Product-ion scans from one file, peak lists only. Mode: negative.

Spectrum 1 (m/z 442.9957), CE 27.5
442.9946 <112>, 363.0388 <343>, 361.0232 <253>, 200.9856 <125>, 183.9782 <40>, 182.9749 <999>, 154.9799 <97>, 126.9848 <247>, 98.9898 <241>

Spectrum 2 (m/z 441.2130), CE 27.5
220.1422 <51>, 219.1385 <726>, 217.0030 <47>, 59.0125 <999>

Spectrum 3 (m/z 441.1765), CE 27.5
441.1764 <773>, 330.1320 <259>, 289.0717 <296>, 169.0134 <873>, 139.0754 <182>, 125.0234 <599>, 119.0339 <285>, 113.0233 <257>, 109.0284 <196>, 101.0232 <450>, 89.0232 <626>, 85.0282 <147>, 71.0125 <628>, 59.0125 <999>

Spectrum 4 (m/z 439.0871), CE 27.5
96.9684 <999>, 96.9591 <265>, 78.9577 <545>

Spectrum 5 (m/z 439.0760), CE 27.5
96.9683 <830>, 96.9588 <999>, 78.9577 <444>

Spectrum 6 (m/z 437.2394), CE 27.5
437.2389 <686>, 305.1967 <999>, 161.0446 <222>, 149.0446 <123>, 131.0339 <354>, 113.0232 <285>, 101.0232 <886>, 99.0075 <117>, 89.0232 <461>, 85.0282 <368>, 83.0126 <203>, 73.0282 <287>, 71.0125 <984>, 59.0125 <791>

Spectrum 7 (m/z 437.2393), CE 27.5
87.0439 <377>, 59.0125 <999>

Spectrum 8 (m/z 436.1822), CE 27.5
59.0125 <999>

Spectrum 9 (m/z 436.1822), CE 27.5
71.0125 <42>, 61.9870 <41>, 59.0125 <999>

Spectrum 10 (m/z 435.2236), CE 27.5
435.2223 <175>, 191.0553 <148>, 149.0446 <578>, 131.0339 <206>, 125.0234 <64>, 119.0338 <114>, 113.0232 <151>, 101.0232 <392>, 99.0075 <273>, 89.0231 <999>, 85.0282 <81>, 73.0282 <168>, 71.0125 <599>, 59.0125 <777>

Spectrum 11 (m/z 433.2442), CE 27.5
433.2408 <44>, 373.2228 <104>, 301.0351 <280>, 178.9978 <61>, 161.0443 <49>, 151.0027 <137>, 113.0232 <44>, 107.0127 <46>, 101.0232 <76>, 89.0232 <64>, 71.0125 <111>, 59.0125 <999>

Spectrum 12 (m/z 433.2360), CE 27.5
433.2354 <54>, 152.9949 <999>, 96.9684 <66>, 78.9578 <528>

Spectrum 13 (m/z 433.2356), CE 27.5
433.2356 <102>, 152.9948 <999>, 96.9683 <59>, 78.9577 <719>

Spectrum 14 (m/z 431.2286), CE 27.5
431.2281 <74>, 101.0232 <50>, 89.0232 <49>, 71.0125 <69>, 59.0125 <999>

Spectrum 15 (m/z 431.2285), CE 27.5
349.1864 <195>, 187.1332 <87>, 141.1275 <45>, 101.0232 <45>, 89.0231 <50>, 71.0126 <71>, 59.0125 <999>

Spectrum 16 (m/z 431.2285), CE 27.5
71.0125 <40>, 59.0125 <999>

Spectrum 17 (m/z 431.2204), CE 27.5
431.2200 <46>, 171.0055 <45>, 152.9949 <999>, 96.9684 <61>, 78.9577 <507>

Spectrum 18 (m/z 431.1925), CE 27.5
285.0403 <100>, 284.0329 <71>, 270.1429 <85>, 269.1393 <999>, 255.0295 <76>, 251.1284 <62>, 227.0347 <67>, 209.1176 <105>, 207.1384 <110>, 165.1276 <60>, 101.0233 <48>, 89.0232 <43>, 71.0126 <68>, 59.0125 <482>

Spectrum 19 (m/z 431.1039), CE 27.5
88.9868 <999>, 60.9917 <128>

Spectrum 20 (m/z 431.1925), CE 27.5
286.0437 <90>, 285.0399 <999>, 284.0324 <595>, 269.1391 <104>, 257.0452 <59>, 256.0344 <105>, 255.0295 <735>, 229.0500 <112>, 228.0380 <51>, 227.0344 <527>, 59.0125 <57>

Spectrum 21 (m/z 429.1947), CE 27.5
429.1953 <40>, 172.9537 <54>, 116.9275 <61>, 116.9196 <57>, 115.9196 <999>, 99.9246 <53>

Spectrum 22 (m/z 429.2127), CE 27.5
119.0340 <54>, 113.0234 <56>, 101.0232 <71>, 89.0231 <133>, 71.0125 <112>, 59.0125 <999>

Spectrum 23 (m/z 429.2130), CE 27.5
119.0339 <74>, 113.0233 <50>, 101.0232 <55>, 89.0231 <155>, 71.0125 <101>, 59.0125 <999>

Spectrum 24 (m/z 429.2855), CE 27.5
295.2280 <118>, 59.0125 <999>

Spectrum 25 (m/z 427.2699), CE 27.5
293.2125 <118>, 290.9709 <63>, 96.9590 <76>, 79.9561 <66>, 78.9577 <80>, 59.0125 <999>

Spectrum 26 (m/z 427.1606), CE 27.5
121.0284 <422>, 59.0125 <999>

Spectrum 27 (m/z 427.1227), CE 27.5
427.1232 <218>, 346.1535 <96>, 345.1503 <999>, 311.1628 <220>, 278.0957 <58>, 276.0801 <120>, 243.1004 <48>, 140.0291 <188>, 80.9639 <356>

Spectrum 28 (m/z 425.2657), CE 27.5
231.1426 <78>, 230.1393 <999>, 186.1491 <67>, 130.0864 <143>, 79.9559 <65>, 71.0489 <89>

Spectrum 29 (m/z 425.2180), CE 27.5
310.2103 <90>, 309.2070 <999>, 291.1966 <214>, 115.0026 <47>, 72.9919 <55>, 71.0125 <280>

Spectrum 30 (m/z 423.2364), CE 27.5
363.2149 <206>, 342.2372 <43>, 341.2329 <331>, 331.1790 <80>, 194.0874 <49>, 193.0838 <999>, 171.1018 <276>, 137.0961 <244>, 125.0962 <48>, 79.9560 <258>, 69.0332 <141>, 59.0125 <47>

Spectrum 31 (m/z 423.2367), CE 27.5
363.2059 <181>, 342.2366 <101>, 341.2330 <999>, 264.0978 <297>, 243.1599 <85>, 225.1492 <207>, 215.1044 <93>, 193.1225 <159>, 193.0841 <259>, 171.1019 <212>, 97.0648 <154>, 97.0282 <99>, 84.0204 <89>, 59.0125 <147>

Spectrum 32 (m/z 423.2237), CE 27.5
423.2231 <857>, 292.1847 <78>, 291.1813 <999>, 161.0446 <224>, 113.0233 <236>, 101.0232 <624>, 99.0076 <140>, 89.0233 <128>, 85.0282 <326>, 83.0125 <133>, 80.9639 <66>, 73.0282 <331>, 71.0125 <643>, 59.0125 <450>

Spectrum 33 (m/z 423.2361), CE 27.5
341.2332 <108>, 331.1812 <89>, 309.2079 <57>, 201.1127 <58>, 194.0869 <62>, 193.0839 <999>, 171.1018 <227>, 137.0962 <274>, 125.0961 <48>, 119.0855 <50>, 69.0333 <57>, 59.0125 <45>

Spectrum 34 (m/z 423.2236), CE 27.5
423.2234 <688>, 291.1814 <999>, 161.0447 <214>, 149.0446 <119>, 131.0339 <317>, 113.0232 <280>, 101.0232 <846>, 99.0076 <109>, 89.0232 <420>, 85.0282 <373>, 83.0126 <184>, 73.0282 <275>, 71.0125 <955>, 59.0125 <813>

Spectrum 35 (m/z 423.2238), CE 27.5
423.2232 <840>, 292.1849 <79>, 291.1813 <999>, 161.0447 <261>, 113.0233 <266>, 101.0232 <708>, 99.0076 <154>, 89.0232 <122>, 85.0282 <350>, 83.0126 <161>, 73.0282 <381>, 71.0125 <689>, 59.0125 <390>, 55.0175 <65>

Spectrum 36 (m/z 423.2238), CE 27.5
423.2233 <851>, 292.1848 <80>, 291.1814 <999>, 161.0446 <229>, 113.0233 <221>, 101.0232 <695>, 99.0076 <123>, 89.0232 <140>, 85.0282 <318>, 83.0126 <145>, 73.0282 <321>, 71.0125 <601>, 59.0125 <390>, 55.0176 <63>

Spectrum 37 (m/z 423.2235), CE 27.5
423.2232 <733>, 292.1845 <94>, 291.1812 <999>, 161.0446 <224>, 113.0232 <222>, 101.0232 <631>, 99.0075 <128>, 89.0232 <133>, 85.0282 <292>, 83.0125 <129>, 73.0282 <289>, 71.0125 <598>, 59.0125 <359>, 55.0176 <50>

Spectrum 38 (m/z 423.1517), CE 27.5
423.1510 <999>, 201.1125 <134>, 171.1019 <170>, 169.0685 <143>, 137.0963 <58>, 127.1117 <27>, 112.9361 <190>, 111.9283 <183>, 99.9977 <199>, 98.9546 <46>, 96.9589 <154>, 80.9639 <500>, 79.9561 <126>, 59.0124 <39>

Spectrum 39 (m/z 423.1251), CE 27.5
423.1236 <999>, 387.1485 <151>, 333.2063 <27>, 308.1948 <33>, 307.1914 <371>, 289.1805 <188>, 245.1900 <61>, 141.0909 <60>, 125.0957 <31>, 114.9252 <348>, 96.9588 <265>, 80.9639 <353>, 79.9560 <402>, 59.0125 <111>

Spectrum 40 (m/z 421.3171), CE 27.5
362.2991 <52>, 361.2958 <348>, 169.0133 <87>, 125.0234 <54>, 59.0125 <999>

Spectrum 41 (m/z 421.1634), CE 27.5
421.1649 <430>, 253.0926 <131>, 185.1174 <657>, 169.0133 <186>, 152.9937 <131>, 125.0232 <314>, 123.0076 <228>, 113.0234 <167>, 101.0231 <396>, 96.9587 <179>, 95.0127 <128>, 89.0231 <133>, 71.0125 <301>, 59.0125 <999>

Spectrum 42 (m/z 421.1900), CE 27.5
421.1899 <567>, 96.9589 <999>, 79.9561 <104>, 59.0125 <47>

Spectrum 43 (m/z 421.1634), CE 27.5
421.1628 <999>, 377.1820 <132>, 223.0609 <51>, 205.0507 <176>, 190.0262 <117>, 175.8176 <37>, 175.0031 <51>, 169.0129 <60>, 71.1008 <90>, 71.0125 <100>, 59.0126 <78>

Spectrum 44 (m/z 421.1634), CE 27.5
421.1649 <430>, 253.0926 <131>, 185.1174 <657>, 169.0133 <186>, 152.9937 <131>, 125.0232 <314>, 123.0076 <228>, 113.0234 <167>, 101.0231 <396>, 96.9587 <179>, 95.0127 <128>, 89.0231 <133>, 71.0125 <301>, 59.0125 <999>

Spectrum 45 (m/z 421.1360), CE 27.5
340.1673 <79>, 339.1632 <668>, 321.1529 <106>, 305.1756 <216>, 287.1654 <83>, 243.1742 <53>, 229.0898 <69>, 225.1128 <243>, 207.1023 <68>, 185.1176 <49>, 171.1017 <69>, 135.0809 <49>, 113.0419 <166>, 80.9639 <999>

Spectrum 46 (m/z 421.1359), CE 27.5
421.1368 <47>, 340.1656 <64>, 339.1634 <485>, 321.1529 <72>, 305.1755 <262>, 287.1651 <54>, 197.1176 <42>, 143.0528 <75>, 141.0368 <55>, 112.9361 <188>, 96.9589 <79>, 80.9639 <999>, 79.9560 <66>, 59.0125 <42>

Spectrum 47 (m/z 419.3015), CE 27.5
359.2804 <316>, 201.1488 <82>, 169.0135 <40>, 157.1223 <57>, 137.0231 <55>, 121.1012 <51>, 96.9589 <61>, 93.0334 <42>, 74.0234 <86>, 59.0125 <999>

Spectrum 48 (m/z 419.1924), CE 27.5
197.1176 <390>, 179.1069 <53>, 153.1275 <178>, 59.0125 <999>

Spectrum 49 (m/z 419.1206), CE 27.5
338.1512 <119>, 337.1479 <999>, 319.1374 <129>, 303.1595 <44>, 229.0901 <137>, 207.1033 <45>, 185.1168 <54>, 167.0528 <51>, 96.9586 <45>, 80.9639 <819>, 59.0125 <48>

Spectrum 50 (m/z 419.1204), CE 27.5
338.1512 <107>, 337.1478 <999>, 319.1371 <136>, 303.1599 <53>, 229.0901 <145>, 167.0529 <50>, 80.9639 <821>, 59.0125 <48>

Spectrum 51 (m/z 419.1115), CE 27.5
239.1647 <111>, 221.0814 <999>, 197.1178 <78>, 177.0906 <66>, 121.0283 <130>, 113.0232 <61>, 101.0234 <126>, 96.9589 <56>, 89.0231 <124>, 85.0282 <64>, 71.0489 <267>, 71.0125 <159>, 69.0333 <116>, 59.0125 <659>

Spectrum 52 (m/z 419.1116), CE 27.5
239.1649 <84>, 221.0814 <947>, 197.1175 <211>, 177.0917 <77>, 153.1277 <107>, 121.0283 <133>, 119.0337 <73>, 113.0233 <75>, 101.0233 <132>, 89.0232 <151>, 71.0489 <231>, 71.0125 <201>, 69.0331 <117>, 59.0125 <999>

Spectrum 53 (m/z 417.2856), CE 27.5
358.2678 <41>, 357.2647 <416>, 339.2539 <61>, 321.2427 <40>, 229.1810 <56>, 171.1382 <50>, 121.1011 <42>, 71.0127 <52>, 59.0125 <999>

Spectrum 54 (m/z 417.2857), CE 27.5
358.2679 <49>, 357.2643 <429>, 339.2542 <54>, 321.2424 <55>, 229.1806 <53>, 201.1481 <43>, 200.1410 <110>, 187.0963 <50>, 171.1383 <58>, 141.1271 <46>, 125.0960 <64>, 121.1010 <58>, 111.0804 <43>, 59.0125 <999>

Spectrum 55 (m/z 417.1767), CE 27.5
357.1555 <231>, 179.0553 <75>, 177.0913 <61>, 161.0446 <202>, 119.0338 <116>, 113.0232 <146>, 101.0232 <185>, 89.0231 <269>, 85.0282 <89>, 73.0283 <44>, 71.0125 <297>, 59.0125 <999>

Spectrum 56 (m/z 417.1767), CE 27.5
357.1552 <425>, 273.0038 <50>, 165.0910 <165>, 161.0446 <702>, 159.0292 <53>, 113.0234 <207>, 101.0233 <287>, 99.0076 <74>, 89.0231 <46>, 85.0282 <246>, 83.0127 <56>, 73.0282 <139>, 71.0125 <493>, 59.0125 <999>

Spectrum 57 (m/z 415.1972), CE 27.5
371.0761 <105>, 179.0552 <183>, 161.0446 <169>, 119.0338 <244>, 113.0231 <312>, 101.0233 <470>, 99.0076 <83>, 96.9588 <757>, 89.0231 <866>, 88.0391 <64>, 85.0281 <292>, 72.9918 <74>, 71.0125 <892>, 59.0125 <999>

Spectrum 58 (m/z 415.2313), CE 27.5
415.2307 <131>, 338.2206 <121>, 337.2172 <999>, 77.0053 <738>, 74.9897 <62>

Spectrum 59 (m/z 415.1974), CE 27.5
415.1967 <853>, 371.0759 <194>, 179.0549 <296>, 169.0134 <195>, 161.0444 <140>, 143.0341 <106>, 125.0230 <134>, 119.0337 <375>, 113.0232 <371>, 101.0231 <487>, 89.0232 <979>, 85.0282 <211>, 71.0125 <962>, 59.0125 <999>

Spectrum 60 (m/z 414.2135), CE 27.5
414.2131 <999>, 370.2229 <103>, 299.1854 <290>, 298.2022 <195>, 281.1753 <59>, 255.1970 <41>, 237.1852 <40>, 170.1178 <124>, 152.1068 <56>, 132.0293 <43>, 115.0025 <190>, 88.0391 <641>, 71.0125 <221>, 59.0125 <79>

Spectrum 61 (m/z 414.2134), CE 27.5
414.2132 <999>, 370.2234 <115>, 299.1856 <307>, 298.2023 <200>, 281.1759 <61>, 156.1022 <86>, 138.0914 <58>, 132.0293 <46>, 115.0026 <205>, 101.0230 <43>, 89.0231 <41>, 88.0391 <694>, 71.0126 <301>, 59.0125 <117>

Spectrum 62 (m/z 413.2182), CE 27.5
413.2179 <999>, 169.0133 <30>, 119.0339 <81>, 113.0232 <87>, 101.0232 <184>, 95.0126 <32>, 89.0231 <181>, 85.0282 <91>, 83.0125 <39>, 73.0281 <27>, 72.9918 <32>, 71.0125 <281>, 59.0125 <394>, 58.0046 <28>

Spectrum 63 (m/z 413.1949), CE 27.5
332.9694 <137>, 271.1454 <409>, 215.0812 <235>, 214.0742 <252>, 186.1128 <288>, 141.0658 <999>, 113.0344 <108>, 111.9283 <280>, 101.0236 <101>, 96.9591 <123>, 80.9638 <162>, 79.9561 <219>, 61.9870 <309>, 59.0124 <305>

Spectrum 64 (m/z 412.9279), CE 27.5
333.9742 <81>, 332.9709 <999>, 300.9976 <60>, 299.9910 <200>, 273.0035 <61>, 245.0088 <41>, 169.0135 <42>

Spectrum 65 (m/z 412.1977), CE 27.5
412.1984 <374>, 333.0250 <334>, 332.9705 <185>, 137.0962 <257>, 125.0233 <147>, 119.0338 <389>, 113.0235 <376>, 102.0185 <292>, 101.0233 <428>, 89.0232 <819>, 87.0076 <205>, 85.0283 <228>, 71.0124 <838>, 59.0125 <999>

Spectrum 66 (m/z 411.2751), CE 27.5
299.2016 <58>, 152.9947 <66>, 96.9589 <48>, 80.9639 <66>, 78.9578 <108>, 59.0125 <999>

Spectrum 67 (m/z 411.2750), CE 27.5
255.2327 <48>, 172.1043 <42>, 171.1013 <43>, 152.9950 <143>, 138.9517 <67>, 112.9363 <51>, 96.9590 <103>, 80.9640 <149>, 79.9562 <99>, 78.9577 <234>, 59.0125 <999>

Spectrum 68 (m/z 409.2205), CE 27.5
349.1984 <673>, 327.2177 <801>, 261.1113 <140>, 251.1142 <148>, 233.1157 <465>, 222.0867 <224>, 193.0839 <999>, 171.1018 <575>, 137.0961 <175>, 97.0283 <589>, 96.9589 <124>, 85.0282 <394>, 69.0332 <144>, 59.0125 <356>

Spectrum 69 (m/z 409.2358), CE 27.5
409.2354 <142>, 152.9948 <999>, 96.9684 <48>, 78.9577 <668>

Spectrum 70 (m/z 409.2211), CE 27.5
349.1989 <999>, 327.2177 <957>, 261.1112 <148>, 251.1141 <257>, 233.1156 <736>, 222.0870 <159>, 211.1336 <146>, 193.0839 <864>, 171.1018 <513>, 137.0963 <203>, 97.0282 <451>, 96.9589 <188>, 85.0282 <295>, 59.0125 <422>

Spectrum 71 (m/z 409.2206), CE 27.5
331.1784 <64>, 327.2174 <85>, 225.0974 <50>, 194.0873 <44>, 193.0839 <999>, 171.1017 <206>, 137.0961 <157>

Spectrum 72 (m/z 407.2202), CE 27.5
171.0055 <633>, 152.9948 <859>, 96.9683 <90>, 78.9577 <999>

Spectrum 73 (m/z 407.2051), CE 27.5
347.1771 <225>, 329.1731 <514>, 325.2015 <294>, 307.1915 <427>, 278.1138 <999>, 260.1025 <315>, 221.0794 <108>, 209.1177 <291>, 207.1001 <188>, 197.1174 <113>, 127.0755 <137>, 96.9589 <592>, 71.0125 <252>, 59.0125 <141>

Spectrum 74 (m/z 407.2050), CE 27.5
325.2018 <673>, 249.1108 <458>, 235.0946 <512>, 231.1003 <255>, 223.0954 <672>, 219.1001 <503>, 207.0996 <882>, 201.1129 <513>, 193.0839 <835>, 185.1176 <340>, 171.1018 <628>, 111.0804 <537>, 71.0125 <252>, 59.0125 <999>

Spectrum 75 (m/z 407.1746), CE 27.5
407.1742 <581>, 327.2174 <42>, 96.9589 <999>, 79.9560 <138>, 59.0125 <75>

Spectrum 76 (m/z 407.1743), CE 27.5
407.1741 <894>, 327.2181 <256>, 209.1180 <60>, 197.1173 <129>, 185.1176 <101>, 171.1016 <52>, 129.0913 <61>, 96.9589 <999>, 95.9509 <49>, 80.9639 <192>, 79.9561 <302>, 59.0124 <222>

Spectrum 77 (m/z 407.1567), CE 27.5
407.1559 <45>, 326.1869 <58>, 325.1841 <639>, 309.1018 <170>, 291.1964 <168>, 283.0862 <135>, 241.0754 <45>, 197.1180 <43>, 165.1275 <58>, 80.9639 <999>, 75.0075 <67>, 59.0125 <60>

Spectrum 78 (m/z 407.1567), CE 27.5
407.1563 <48>, 326.1875 <68>, 325.1841 <634>, 291.1966 <148>, 165.1277 <61>, 80.9639 <999>

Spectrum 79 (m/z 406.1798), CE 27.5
406.1787 <61>, 245.1291 <54>, 244.1268 <999>, 243.1234 <590>, 226.1164 <53>, 200.1370 <71>, 184.1051 <171>, 183.1015 <139>, 182.1259 <82>, 140.1151 <119>, 139.1120 <104>, 71.0125 <43>, 60.0159 <51>, 59.0125 <400>

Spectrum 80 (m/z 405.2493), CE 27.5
405.2491 <999>, 387.2387 <15>, 244.1996 <26>, 243.1962 <298>, 113.0233 <18>, 101.0232 <46>, 96.9588 <24>, 87.0075 <17>, 85.0282 <38>, 83.0126 <25>, 79.9561 <15>, 73.0282 <27>, 71.0125 <75>, 59.0125 <70>

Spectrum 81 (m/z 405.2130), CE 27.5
346.1951 <53>, 345.1915 <483>, 243.1964 <45>, 169.0133 <72>, 161.0445 <170>, 125.0233 <78>, 113.0233 <99>, 101.0232 <204>, 96.9590 <53>, 89.0232 <82>, 85.0282 <114>, 73.0282 <69>, 71.0125 <265>, 59.0125 <999>

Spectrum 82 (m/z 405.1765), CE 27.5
405.1761 <55>, 244.1258 <60>, 243.1234 <999>, 225.1122 <63>, 199.1334 <82>, 183.1019 <265>, 181.1225 <123>, 139.1118 <196>, 59.0125 <415>

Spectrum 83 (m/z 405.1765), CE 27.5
285.1334 <47>, 244.1270 <68>, 243.1234 <999>, 225.1125 <97>, 199.1333 <82>, 183.1018 <279>, 181.1227 <148>, 139.1119 <227>, 73.0281 <46>, 71.0124 <43>, 59.0125 <317>

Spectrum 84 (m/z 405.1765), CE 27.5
244.1268 <62>, 243.1234 <999>, 225.1126 <87>, 199.1333 <73>, 183.1018 <212>, 181.1226 <108>, 139.1118 <175>, 113.0232 <59>, 101.0232 <72>, 73.0281 <60>, 71.0125 <77>, 59.0125 <315>

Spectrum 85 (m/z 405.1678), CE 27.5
405.1667 <59>, 243.1235 <523>, 225.1130 <46>, 199.1331 <57>, 183.1014 <153>, 181.1225 <66>, 139.1120 <65>, 101.0235 <117>, 89.0229 <49>, 85.0281 <54>, 83.0125 <60>, 73.0280 <48>, 71.0127 <112>, 59.0125 <999>

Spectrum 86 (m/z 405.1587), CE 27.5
405.1585 <999>, 325.2021 <240>, 307.1915 <188>, 209.1178 <260>, 197.1179 <84>, 185.1179 <68>, 127.0754 <60>, 96.9589 <807>, 80.9639 <384>, 79.9561 <604>

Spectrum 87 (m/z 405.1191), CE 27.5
405.1212 <93>, 297.0615 <141>, 243.0659 <128>, 153.0184 <939>, 137.0235 <42>, 135.0078 <999>, 109.0284 <299>, 91.0177 <426>, 79.9561 <204>, 59.0125 <77>

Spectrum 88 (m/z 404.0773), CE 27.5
404.0775 <999>, 313.0219 <58>, 312.0148 <163>, 300.0117 <78>, 299.0070 <866>, 297.9994 <96>, 297.0039 <43>, 80.9639 <39>

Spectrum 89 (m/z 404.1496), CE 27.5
306.0764 <999>, 288.0657 <145>, 272.0887 <361>, 254.0784 <286>, 210.0877 <155>, 179.0455 <150>, 177.0333 <92>, 160.0065 <214>, 143.0452 <825>, 128.0342 <602>, 99.0552 <232>, 86.0235 <95>, 74.0234 <234>, 58.0285 <109>

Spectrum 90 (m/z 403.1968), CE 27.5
285.1348 <53>, 71.0125 <65>, 59.0125 <999>

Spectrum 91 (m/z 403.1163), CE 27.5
380.7367 <196>, 271.0624 <260>, 271.0241 <233>, 248.1077 <258>, 242.0218 <211>, 180.9771 <228>, 121.0285 <253>, 101.0232 <341>, 96.9589 <506>, 79.9559 <368>, 78.9581 <241>, 71.0124 <508>, 61.9870 <407>, 59.0126 <999>
